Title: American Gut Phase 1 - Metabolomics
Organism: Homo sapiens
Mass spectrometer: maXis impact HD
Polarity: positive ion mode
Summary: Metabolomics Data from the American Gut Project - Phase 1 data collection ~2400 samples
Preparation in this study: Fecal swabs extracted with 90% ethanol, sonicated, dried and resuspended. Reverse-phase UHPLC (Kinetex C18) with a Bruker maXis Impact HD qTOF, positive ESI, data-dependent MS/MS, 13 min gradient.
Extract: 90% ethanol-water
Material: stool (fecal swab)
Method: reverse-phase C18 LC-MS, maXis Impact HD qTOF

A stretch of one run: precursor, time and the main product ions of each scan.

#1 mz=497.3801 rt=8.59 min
97.101 8; 98.983 5; 112.125 4; 133.084 5; 153.001 4; 181.196 5; 203.118 5; 361.375 5; 395.353 4; 433.347 6; 494.565 6; 495.346 8; 495.389 7; 497.380 100

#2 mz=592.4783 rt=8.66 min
115.114 16; 117.056 9; 117.092 30; 173.153 9; 175.131 12; 199.169 88; 200.174 8; 227.203 100; 228.203 11; 229.209 7; 255.231 11; 310.306 7; 311.294 13; 592.479 32

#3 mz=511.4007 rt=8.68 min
133.081 10; 199.170 10; 200.179 10; 227.203 31; 247.209 13; 256.262 17; 257.270 9; 361.129 13; 410.342 10; 508.477 10; 508.549 98; 509.252 8; 509.553 40; 511.396 100

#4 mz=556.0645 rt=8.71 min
77.063 7; 87.044 5; 95.083 6; 117.089 21; 139.065 5; 175.130 16; 204.156 7; 224.169 5; 227.198 6; 291.223 7; 389.074 5; 497.707 5; 553.408 100; 554.410 41

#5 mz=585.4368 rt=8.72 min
81.074 6; 117.092 29; 191.000 6; 204.158 8; 233.179 10; 247.236 7; 329.956 10; 558.019 25; 559.041 9; 582.352 8; 582.431 7; 583.424 11; 583.570 6; 585.431 100

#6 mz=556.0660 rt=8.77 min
81.033 8; 99.079 7; 117.089 25; 175.134 14; 186.122 5; 204.153 9; 205.200 5; 215.145 7; 227.199 4; 233.172 4; 245.174 5; 291.213 4; 553.410 100; 554.415 14

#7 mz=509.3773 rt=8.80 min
98.986 20; 99.085 10; 173.119 10; 176.965 10; 227.200 30; 256.264 7; 282.310 16; 283.261 10; 284.298 13; 427.840 9; 437.230 8; 472.461 9; 489.028 11; 509.383 100

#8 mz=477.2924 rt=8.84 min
98.984 100; 99.123 2; 100.987 3; 116.993 8; 253.053 5; 267.173 17; 268.181 4; 309.096 2; 365.131 2; 365.167 2; 435.358 15; 436.367 4

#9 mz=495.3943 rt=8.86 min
87.045 21; 89.062 14; 98.984 100; 116.993 14; 177.114 9; 197.186 10; 230.220 8; 255.220 8; 267.174 23; 435.354 12; 436.367 14; 437.211 12; 457.350 14; 493.562 14

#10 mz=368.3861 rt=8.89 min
81.068 11; 95.088 13; 111.117 9; 119.090 14; 144.131 14; 145.103 11; 298.304 9; 344.023 12; 349.319 11; 349.355 14; 350.331 9; 350.349 11; 366.373 30; 368.391 100

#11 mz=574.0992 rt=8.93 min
81.032 27; 99.081 15; 115.077 17; 117.092 100; 118.097 17; 137.106 13; 146.111 13; 175.133 37; 186.126 37; 200.117 11; 215.143 15; 233.179 46; 244.169 24; 571.427 17

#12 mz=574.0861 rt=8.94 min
81.031 50; 87.044 19; 117.095 41; 146.108 22; 175.132 100; 186.126 61; 204.155 18; 215.145 50; 233.176 93; 244.165 34; 273.189 22; 465.336 18; 571.417 44; 572.059 18

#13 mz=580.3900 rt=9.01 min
81.032 22; 101.061 15; 175.134 53; 227.201 24; 227.247 15; 255.234 33; 282.274 19; 283.273 28; 302.203 15; 310.312 19; 324.290 15; 341.314 15; 447.289 16; 580.391 100

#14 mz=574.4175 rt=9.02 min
81.030 32; 102.104 16; 117.091 100; 175.132 66; 186.125 19; 204.158 18; 227.198 21; 233.172 27; 282.280 18; 291.221 27; 313.198 25; 349.274 16; 505.340 16; 572.019 27

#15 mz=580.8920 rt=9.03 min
117.090 34; 227.200 48; 228.207 20; 233.177 41; 255.233 37; 280.271 23; 282.279 31; 283.285 36; 324.291 46; 400.281 26; 525.372 21; 579.244 37; 579.377 26; 580.888 100

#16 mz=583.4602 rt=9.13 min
108.086 13; 117.093 24; 133.085 9; 146.113 17; 153.100 9; 158.130 10; 175.133 41; 233.172 16; 280.268 14; 366.277 9; 510.894 9; 558.014 24; 581.441 100; 583.454 67

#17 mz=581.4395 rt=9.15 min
227.205 1; 581.439 100

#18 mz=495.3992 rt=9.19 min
98.984 100; 116.995 6; 133.100 6; 137.083 6; 147.113 6; 157.119 6; 227.203 11; 255.232 8; 269.135 6; 269.306 7; 435.358 10; 436.361 12; 457.354 10; 493.236 12

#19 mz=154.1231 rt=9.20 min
112.111 4; 154.124 100

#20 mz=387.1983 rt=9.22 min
87.046 10; 126.101 11; 136.122 9; 226.038 7; 245.117 9; 253.173 9; 283.269 8; 295.191 11; 325.267 8; 325.327 11; 341.210 8; 369.287 8; 385.249 17; 387.202 100

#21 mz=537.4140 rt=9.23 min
145.088 16; 188.154 8; 198.910 20; 206.140 8; 219.076 9; 256.272 10; 280.266 8; 281.298 28; 282.279 100; 299.305 20; 311.296 12; 397.405 9; 401.327 7; 537.413 75

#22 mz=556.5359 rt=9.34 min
153.170 13; 225.160 13; 252.269 19; 266.282 15; 270.281 32; 284.291 14; 293.319 15; 402.934 13; 538.516 61; 539.527 39; 554.299 15; 554.386 14; 554.421 31; 556.528 100

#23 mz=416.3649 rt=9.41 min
111.084 3; 123.080 5; 123.118 3; 138.072 5; 140.071 3; 150.068 9; 151.076 68; 152.080 6; 164.087 3; 165.092 7; 177.092 9; 191.107 20; 205.122 6; 416.366 100

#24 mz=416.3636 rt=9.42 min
80.948 8; 81.070 6; 150.063 7; 151.077 100; 151.117 5; 152.080 11; 165.088 5; 175.081 5; 176.104 5; 177.092 6; 179.110 6; 191.105 17; 371.242 5; 416.366 70

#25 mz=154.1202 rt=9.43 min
95.084 4; 109.102 3; 113.058 5; 136.081 3; 154.123 100

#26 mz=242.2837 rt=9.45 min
85.101 12; 163.363 2; 184.130 2; 242.286 100

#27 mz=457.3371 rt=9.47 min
99.118 57; 117.072 100; 120.964 38; 201.140 57; 277.215 79; 353.232 48; 369.222 48; 413.235 38; 455.252 43; 455.386 43; 455.506 64

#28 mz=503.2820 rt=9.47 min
85.101 11; 98.986 6; 101.074 6; 121.102 7; 265.162 8; 283.266 6; 349.228 7; 461.230 6; 463.390 6; 474.756 6; 500.390 6; 501.293 13; 501.338 9; 503.281 100

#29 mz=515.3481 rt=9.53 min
81.070 10; 84.046 22; 98.984 58; 176.965 10; 179.114 12; 181.121 10; 267.174 11; 435.369 12; 455.354 10; 469.308 9; 500.499 9; 503.293 10; 513.318 17; 515.353 100

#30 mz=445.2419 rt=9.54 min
85.104 4; 179.109 6; 287.141 4; 335.262 4; 349.323 7; 358.156 4; 382.765 6; 386.337 4; 399.238 11; 400.224 3; 429.374 3; 443.334 36; 443.431 4; 445.241 100

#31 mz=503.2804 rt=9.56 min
172.008 6; 189.152 7; 193.146 10; 223.197 5; 234.185 6; 291.235 12; 324.761 11; 399.234 6; 437.193 5; 457.276 19; 495.845 6; 500.394 5; 501.349 21; 503.279 100

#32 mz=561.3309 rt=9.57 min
79.955 6; 87.043 7; 95.083 6; 124.088 34; 221.135 7; 281.289 7; 282.278 43; 286.198 6; 310.311 40; 515.323 17; 541.469 6; 559.380 92; 559.515 10; 561.324 100

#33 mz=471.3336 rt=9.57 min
98.975 11; 137.095 7; 267.000 7; 267.178 8; 353.159 7; 365.735 8; 394.090 5; 425.295 12; 425.327 10; 427.265 9; 456.791 8; 468.703 9; 469.305 8; 471.330 100

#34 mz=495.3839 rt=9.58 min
98.985 100; 116.997 6; 171.012 5; 191.105 5; 267.165 12; 267.190 6; 290.798 5; 320.179 6; 379.351 7; 435.363 17; 457.347 8; 492.479 6; 493.231 10; 493.563 6

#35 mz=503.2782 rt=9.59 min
84.047 40; 87.045 61; 117.093 30; 192.064 26; 227.213 42; 311.301 26; 372.816 31; 439.337 31; 452.136 32; 457.278 66; 485.447 29; 487.281 29; 500.510 27; 501.378 100

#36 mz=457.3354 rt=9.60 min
95.085 100; 120.968 71; 173.009 64; 175.103 69; 199.136 42; 225.193 40; 253.146 40; 265.188 47; 281.143 58; 311.315 49; 356.214 67; 439.271 40; 455.329 40; 455.380 44

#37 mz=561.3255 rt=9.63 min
124.090 37; 160.069 8; 282.281 38; 283.257 11; 299.268 7; 310.311 20; 457.286 7; 515.324 18; 516.315 8; 558.385 12; 559.379 75; 559.506 21; 559.573 11; 561.327 100

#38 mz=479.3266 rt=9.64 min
98.985 100; 116.995 8; 124.940 11; 207.081 5; 267.175 11; 268.173 5; 285.244 5; 311.143 14; 425.194 5; 435.359 14; 437.842 5; 477.283 6; 477.428 5; 479.321 32

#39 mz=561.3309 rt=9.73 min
124.088 21; 166.084 7; 227.200 35; 228.203 10; 255.231 9; 282.276 11; 299.306 16; 310.306 13; 311.290 11; 543.553 6; 559.380 79; 559.462 8; 559.518 6; 561.328 100

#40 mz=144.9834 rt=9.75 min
121.967 100; 131.963 12; 144.981 20

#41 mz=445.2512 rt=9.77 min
122.094 21; 166.097 24; 175.150 15; 255.232 27; 286.100 26; 319.142 13; 353.217 21; 359.026 17; 362.320 13; 399.232 15; 400.250 18; 442.232 15; 443.252 33; 443.332 100

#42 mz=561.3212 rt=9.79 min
93.038 5; 124.087 8; 249.255 5; 255.231 5; 261.223 5; 265.226 5; 282.279 21; 311.294 5; 380.317 5; 401.200 6; 515.314 13; 559.378 100; 559.519 18; 561.326 91

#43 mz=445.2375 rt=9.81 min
107.967 6; 127.116 7; 139.069 8; 167.057 8; 307.102 7; 399.187 7; 399.225 7; 400.253 5; 442.367 8; 443.194 7; 443.325 30; 445.242 100

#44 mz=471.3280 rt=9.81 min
299.274 6; 468.378 3; 468.435 4; 468.543 4; 469.421 11; 471.329 100

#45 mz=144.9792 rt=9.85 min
103.956 5; 121.932 4; 121.967 100; 123.966 5; 131.961 12; 133.953 5; 144.983 26

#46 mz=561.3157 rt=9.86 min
124.089 10; 125.138 6; 129.062 5; 250.157 6; 254.139 5; 282.274 8; 310.314 21; 385.232 6; 514.390 8; 515.317 15; 559.128 5; 559.381 100; 559.432 11; 559.526 6

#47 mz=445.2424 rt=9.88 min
98.103 7; 140.045 6; 187.041 4; 189.165 5; 236.993 5; 289.144 6; 341.204 5; 354.240 5; 399.237 5; 431.079 8; 440.902 4; 441.118 6; 443.312 13; 445.239 100

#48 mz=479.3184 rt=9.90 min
98.984 62; 177.025 13; 196.216 10; 223.066 9; 228.136 7; 281.290 8; 311.139 18; 404.203 8; 435.356 7; 435.388 7; 435.931 7; 476.412 8; 477.282 13; 479.322 100

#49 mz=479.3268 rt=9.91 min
98.985 33; 122.016 6; 165.111 5; 175.062 6; 226.215 6; 267.172 11; 311.125 5; 454.830 5; 476.201 6; 477.027 7; 477.265 13; 477.352 6; 477.413 7; 479.328 100

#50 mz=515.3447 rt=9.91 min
84.043 37; 98.987 78; 196.115 45; 225.804 54; 256.268 48; 271.237 37; 275.114 49; 353.100 46; 411.199 42; 469.314 100; 512.497 100; 512.593 39; 513.332 85; 513.375 94

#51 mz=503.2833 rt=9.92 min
91.055 6; 219.205 5; 242.251 5; 260.253 5; 275.334 6; 405.810 5; 410.116 5; 415.229 5; 458.286 8; 485.478 5; 501.185 5; 501.334 11; 501.386 12; 503.280 100

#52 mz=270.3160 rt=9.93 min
86.106 8; 97.103 4; 99.114 5; 213.125 4; 214.166 5; 227.255 7; 230.134 6; 252.127 5; 252.198 7; 270.317 100

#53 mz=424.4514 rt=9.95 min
87.047 5; 90.974 6; 97.101 3; 133.107 4; 228.233 5; 256.258 5; 279.191 3; 311.365 5; 324.760 5; 379.307 7; 405.018 3; 422.208 3; 422.380 3; 424.455 100

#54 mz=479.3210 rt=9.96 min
98.984 100; 124.936 13; 127.109 14; 177.164 14; 208.907 11; 267.179 18; 268.171 12; 311.138 51; 311.173 18; 399.242 14; 421.193 13; 435.328 24; 435.356 20; 476.438 11

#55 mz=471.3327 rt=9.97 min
160.124 6; 337.781 5; 339.147 7; 362.960 5; 375.804 8; 409.193 5; 423.288 6; 427.265 5; 428.985 7; 468.415 11; 469.362 4; 469.410 8; 469.441 6; 471.327 100

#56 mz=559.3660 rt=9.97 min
87.046 26; 225.065 27; 243.280 28; 264.268 46; 388.148 31; 419.219 31; 445.416 24; 457.280 27; 458.284 60; 467.077 32; 515.324 37; 557.267 29; 557.379 100; 557.443 24

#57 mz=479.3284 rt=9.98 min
98.984 43; 106.079 9; 118.085 8; 124.937 10; 212.164 8; 243.239 6; 267.163 6; 268.271 7; 306.838 8; 332.290 6; 435.354 6; 436.990 6; 477.287 8; 479.325 100

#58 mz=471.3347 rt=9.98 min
182.092 5; 417.230 4; 466.372 10; 469.236 5; 469.355 4; 471.329 100

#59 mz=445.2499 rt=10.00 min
147.110 25; 193.197 17; 204.984 26; 300.147 18; 399.235 61; 413.187 23; 427.023 24; 429.352 17; 435.530 28; 442.409 15; 442.439 17; 443.317 100

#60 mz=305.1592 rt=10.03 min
107.086 7; 178.089 7; 219.999 6; 303.096 7; 303.141 15; 305.159 100
